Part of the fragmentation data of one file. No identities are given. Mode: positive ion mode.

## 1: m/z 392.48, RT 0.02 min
very strong [above 70% of base peak]: 377.20. strong [30-70%]: 295.15, 252.05. medium [10-30%]: 175.03, 378.24, 253.07, 238.06, 230.13, 239.11, 360.25, 375.27, 160.97, 320.14. weak [below 10%]: 281.11, 306.18, 292.15, 334.18, 296.15, 278.21, 294.16, 361.35, 280.20, 376.25, 226.10, 293.15, 160.06, 240.10, 348.30, 266.13, 335.17, 309.26, 279.22, 321.25, 307.20, 308.21, 254.13.

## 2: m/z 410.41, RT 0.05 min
very strong [above 70% of base peak]: 395.21, 378.30. medium [10-30%]: 396.23, 379.27. weak [below 10%]: 392.23, 255.19, 382.34, 393.30.

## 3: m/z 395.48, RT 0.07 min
very strong [above 70% of base peak]: 379.23. strong [30-70%]: 238.05. medium [10-30%]: 380.22, 239.04, 252.09, 253.10, 362.27. weak [below 10%]: 377.33, 161.01, 378.33, 240.07, 175.09, 232.19, 381.28, 254.10, 119.98, 363.26, 222.10, 336.24, 308.17.

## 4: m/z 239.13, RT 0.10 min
very strong [above 70% of base peak]: 211.04, 209.99. strong [30-70%]: 222.13, 91.94, 223.06, 224.00. medium [10-30%]: 221.02, 171.00, 195.08, 220.02, 212.13, 118.96, 225.09. weak [below 10%]: 193.06, 146.99, 145.00, 196.15, 145.90, 194.10, 92.95.

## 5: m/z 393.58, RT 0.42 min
very strong [above 70% of base peak]: 377.26. strong [30-70%]: 379.25, 252.05, 295.15, 238.09, 378.22, 175.03. medium [10-30%]: 253.06, 239.04, 230.14, 160.97, 360.28, 375.25. weak [below 10%]: 320.14, 281.06, 306.13, 294.15, 292.11, 296.16, 280.15, 362.29, 361.36, 308.22, 278.15, 334.13, 240.04, 376.34, 226.09, 266.09, 159.92, 254.11, 293.12, 174.11, 222.03, 309.13, 134.00.

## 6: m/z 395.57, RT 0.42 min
very strong [above 70% of base peak]: 379.20. medium [10-30%]: 238.00, 380.26, 252.02, 239.03, 253.09. weak [below 10%]: 362.22, 377.28, 160.95, 232.17, 174.99, 240.00, 378.28, 254.11, 381.21, 119.88, 336.26, 363.17, 219.08.

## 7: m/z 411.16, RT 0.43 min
very strong [above 70% of base peak]: 395.25. strong [30-70%]: 378.25. medium [10-30%]: 396.22, 379.22. weak [below 10%]: 392.27, 255.05, 393.27, 380.22, 382.27, 397.26, 350.24.

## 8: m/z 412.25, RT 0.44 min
very strong [above 70% of base peak]: 396.27, 379.22. medium [10-30%]: 380.23, 397.25. weak [below 10%]: 393.21, 383.27, 395.28, 394.24, 378.28, 255.98, 255.06.

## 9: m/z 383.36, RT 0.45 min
very strong [above 70% of base peak]: 366.29, 351.26. strong [30-70%]: 352.35. medium [10-30%]: 368.15, 241.14, 228.28, 367.41, 242.13. weak [below 10%]: 227.27.

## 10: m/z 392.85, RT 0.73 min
very strong [above 70% of base peak]: 377.56, 295.72. strong [30-70%]: 253.01. medium [10-30%]: 360.67, 375.68, 239.01, 239.98, 254.12, 175.36, 252.20, 281.90, 231.11, 306.80, 320.78, 280.84, 176.14, 334.72, 378.41, 294.69, 293.00, 278.69. weak [below 10%]: 238.22, 348.65, 161.97, 376.66, 292.38, 309.74, 266.75, 160.99, 308.76, 230.31, 321.69, 320.27, 296.65, 361.68, 335.67.

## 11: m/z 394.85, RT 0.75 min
very strong [above 70% of base peak]: 379.24. strong [30-70%]: 378.29, 238.05. medium [10-30%]: 239.08, 252.13, 380.24, 253.14, 377.31, 175.02, 296.16. weak [below 10%]: 362.23, 161.02, 240.06, 254.11, 361.20, 232.20, 295.19, 119.98, 376.27, 308.14, 336.23, 231.21, 176.05, 222.12, 280.12, 281.15, 293.18, 363.27, 162.07.

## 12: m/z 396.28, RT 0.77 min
very strong [above 70% of base peak]: 380.24. medium [10-30%]: 239.10, 253.09, 381.30, 378.27, 379.29, 238.05, 240.02, 363.23. weak [below 10%]: 254.09, 252.04, 161.03, 368.37, 233.13, 175.01, 162.09, 337.33.

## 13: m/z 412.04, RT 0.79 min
very strong [above 70% of base peak]: 396.23, 379.25. medium [10-30%]: 397.24, 380.36. weak [below 10%]: 393.30, 383.31, 395.31, 394.38, 378.29, 255.09, 256.15.

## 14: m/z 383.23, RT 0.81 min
very strong [above 70% of base peak]: 366.23, 351.28. strong [30-70%]: 352.27, 367.29, 368.32. medium [10-30%]: 350.34, 365.30, 227.11, 353.41, 228.11, 242.09, 316.27, 369.22. weak [below 10%]: 241.10, 202.09, 225.09, 187.04, 342.40, 315.32, 211.23, 291.23.

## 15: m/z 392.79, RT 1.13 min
very strong [above 70% of base peak]: 377.38, 295.92. strong [30-70%]: 253.04, 377.99, 360.80, 295.11, 238.85. medium [10-30%]: 375.71, 175.55, 239.92, 254.21, 320.86, 281.86, 334.90, 252.17, 378.60, 293.15, 280.77, 230.56, 307.09, 348.81, 231.39, 161.45, 306.46, 278.97, 176.41. weak [below 10%]: 309.79, 392.62, 292.45, 241.09, 361.85, 321.87, 308.84, 266.56, 162.43, 335.89.

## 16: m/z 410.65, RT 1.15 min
very strong [above 70% of base peak]: 395.24. strong [30-70%]: 378.27. medium [10-30%]: 396.26, 379.30. weak [below 10%]: 392.27, 255.12, 382.27, 393.27.

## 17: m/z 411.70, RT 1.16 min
very strong [above 70% of base peak]: 395.26, 378.28. strong [30-70%]: 396.28. medium [10-30%]: 379.27. weak [below 10%]: 392.26, 255.05, 393.21, 382.31, 380.27, 397.35, 224.19, 238.04.

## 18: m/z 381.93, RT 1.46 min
very strong [above 70% of base peak]: 364.10. strong [30-70%]: 246.01. medium [10-30%]: 350.23. weak [below 10%]: 367.26, 366.22, 365.17, 368.23, 363.24.

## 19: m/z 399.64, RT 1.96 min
very strong [above 70% of base peak]: 382.08. strong [30-70%]: 381.15, 250.12, 383.20. medium [10-30%]: 298.06. weak [below 10%]: 384.22, 209.19, 355.18, 392.82, 351.68.

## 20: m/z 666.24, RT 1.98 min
very strong [above 70% of base peak]: 647.24, 605.25, 523.19. strong [30-70%]: 619.19, 648.32, 567.32, 590.28. medium [10-30%]: 493.23, 606.38, 524.27, 538.23, 550.39, 465.10, 649.28, 520.21, 620.32, 476.27, 480.23, 603.31, 607.40. weak [below 10%]: 423.23, 621.29, 478.33, 591.30, 477.14, 522.29, 521.25, 549.38, 525.24, 338.10, 507.28, 463.12, 623.32, 451.28, 539.32, 532.37.

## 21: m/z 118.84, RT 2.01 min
very strong [above 70% of base peak]: 57.90, 58.85. strong [30-70%]: 71.89, 90.88. weak [below 10%]: 102.00, 100.91.

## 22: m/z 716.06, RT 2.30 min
very strong [above 70% of base peak]: 319.19, 397.25, 597.35. strong [30-70%]: 515.37, 401.23. medium [10-30%]: 598.37, 398.35, 516.46, 320.28, 596.33, 402.34, 697.46. weak [below 10%]: 386.30, 303.31, 396.37, 514.41, 519.39, 385.32, 699.27, 304.33, 395.33, 698.38, 494.98, 696.39.

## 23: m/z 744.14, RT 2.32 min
very strong [above 70% of base peak]: 625.28, 425.24, 319.17, 543.38. strong [30-70%]: 401.18. medium [10-30%]: 725.56, 544.47. weak [below 10%]: 626.38, 426.31, 519.38, 283.19, 320.32, 402.28.

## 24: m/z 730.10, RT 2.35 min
very strong [above 70% of base peak]: 319.17, 611.33, 411.24. strong [30-70%]: 529.34, 401.17, 610.35. medium [10-30%]: 410.27, 528.52, 386.25, 303.28, 711.46, 409.29, 385.26, 412.36, 304.27, 519.44. weak [below 10%]: 530.30, 612.41, 320.26, 712.35, 402.40, 527.47, 710.37, 609.37, 387.22, 267.23.

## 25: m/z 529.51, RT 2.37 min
very strong [above 70% of base peak]: 411.21. strong [30-70%]: 329.35, 410.27. medium [10-30%]: 201.10, 328.31. weak [below 10%]: 412.36, 330.50.

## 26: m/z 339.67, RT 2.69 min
very strong [above 70% of base peak]: 321.21. strong [30-70%]: 303.25, 322.19. medium [10-30%]: 304.24. weak [below 10%]: 268.27, 254.26, 212.20, 240.27, 198.17, 184.17, 149.09, 226.13, 163.11, 156.07, 110.95, 192.05, 177.04, 128.05.

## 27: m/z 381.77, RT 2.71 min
very strong [above 70% of base peak]: 364.09. strong [30-70%]: 246.17. medium [10-30%]: 352.20, 365.23, 363.57, 363.04, 226.18. weak [below 10%]: 350.31, 353.32, 239.04, 367.25, 362.22, 346.17, 191.03, 238.10, 253.18, 219.99, 163.15, 309.31, 366.24, 337.16, 161.07, 349.23.

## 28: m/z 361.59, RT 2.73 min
very strong [above 70% of base peak]: 343.12. strong [30-70%]: 214.06, 344.16, 245.04, 303.28, 342.14. medium [10-30%]: 304.27, 221.00, 318.28, 316.29, 234.09, 330.27, 300.23, 317.32. weak [below 10%]: 231.05, 345.13, 216.22, 293.09, 252.18, 208.09, 332.27, 280.18, 329.18.

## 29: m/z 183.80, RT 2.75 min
very strong [above 70% of base peak]: 164.97. strong [30-70%]: 166.06, 155.08. medium [10-30%]: 108.98, 167.08, 154.04, 137.01. weak [below 10%]: 98.91, 137.97, 143.01, 156.00, 69.96, 113.06, 140.95, 66.95, 167.96.

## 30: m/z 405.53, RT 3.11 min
very strong [above 70% of base peak]: 391.35. strong [30-70%]: 252.13. medium [10-30%]: 309.23, 374.43, 238.24, 388.28, 389.28, 216.24, 174.97, 245.86, 226.06, 244.24, 362.13, 239.22, 292.19, 266.19. weak [below 10%]: 320.26, 253.10, 279.18, 378.41, 240.14, 160.96, 334.23, 387.22, 348.22, 306.32, 174.09.

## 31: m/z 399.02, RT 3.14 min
very strong [above 70% of base peak]: 250.17. strong [30-70%]: 298.08, 382.08. medium [10-30%]: 380.22, 381.15. weak [below 10%]: 370.31, 366.37, 207.08, 383.39, 208.14.

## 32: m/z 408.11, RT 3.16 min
very strong [above 70% of base peak]: 376.26, 240.07. strong [30-70%]: 393.23. medium [10-30%]: 394.28, 377.31, 390.20, 391.24, 238.13, 252.12, 239.13. weak [below 10%]: 241.13, 161.04, 392.24, 253.13, 175.06, 262.03, 378.37, 246.12, 254.22.

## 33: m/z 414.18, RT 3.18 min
very strong [above 70% of base peak]: 398.16. strong [30-70%]: 381.35. medium [10-30%]: 397.15, 396.19, 395.17, 223.02. weak [below 10%]: 206.98, 246.17, 382.41.

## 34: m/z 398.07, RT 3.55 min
very strong [above 70% of base peak]: 380.18, 379.25, 382.07. medium [10-30%]: 255.22, 201.18, 207.05, 381.04. weak [below 10%]: 216.91, 246.09.

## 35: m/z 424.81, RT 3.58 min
very strong [above 70% of base peak]: 409.25. strong [30-70%]: 392.32, 406.33. medium [10-30%]: 407.21, 408.31, 410.22, 393.31. weak [below 10%]: 256.10, 188.10, 411.33, 394.24, 357.24, 381.37.

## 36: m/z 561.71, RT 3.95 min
very strong [above 70% of base peak]: 319.14, 243.02. strong [30-70%]: 443.21, 361.22, 201.11. medium [10-30%]: 401.19, 320.24, 444.24, 218.93, 244.10. weak [below 10%]: 543.20, 544.25, 362.24, 202.13.

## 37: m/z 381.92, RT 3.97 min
very strong [above 70% of base peak]: 364.15. strong [30-70%]: 246.14. medium [10-30%]: 365.22, 363.12, 367.28, 350.41. weak [below 10%]: 352.39, 226.12, 366.25, 239.16, 353.30, 346.25, 191.00.

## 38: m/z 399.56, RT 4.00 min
very strong [above 70% of base peak]: 382.19. strong [30-70%]: 250.12, 381.12, 298.10, 380.18. medium [10-30%]: 383.29, 163.12, 286.17. weak [below 10%]: 299.18, 354.19, 384.28, 355.31, 245.97, 239.08, 229.19, 284.09, 252.09, 251.13, 356.22.

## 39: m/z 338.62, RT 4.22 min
very strong [above 70% of base peak]: 321.29. strong [30-70%]: 303.23. medium [10-30%]: 322.33, 304.22. weak [below 10%]: 268.33, 240.33, 320.27, 254.13, 212.22, 198.26, 156.03, 184.06, 170.11, 226.24, 282.39, 109.00, 127.88.

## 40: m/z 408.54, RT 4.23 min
very strong [above 70% of base peak]: 376.22. strong [30-70%]: 377.26. medium [10-30%]: 393.26, 240.07, 394.26, 378.24. weak [below 10%]: 161.05, 391.23, 390.20, 392.29, 269.02, 268.12, 282.20.

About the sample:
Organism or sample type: Streptomyces coelicolor
MS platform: LTQ FT
Preparation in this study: nanoDESI-MS directly from colonies on agar; polar and non-polar extraction solvents; LTQ FT instrument.
Study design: Streptomyces coelicolor colonies on agar were analysed by nanoDESI-MS to test the effect of an actinobacterial signaling metabolite (HYM) compared with untreated controls. Colonies were sampled over several days in polar and non-polar modes.
Time: day 4
Treatment: HYM signaling metabolite
Method: nanoDESI-MS non-polar
Material: colony on agar
Data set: Streptomyces coelicolor vs. bacterial signaling molecules
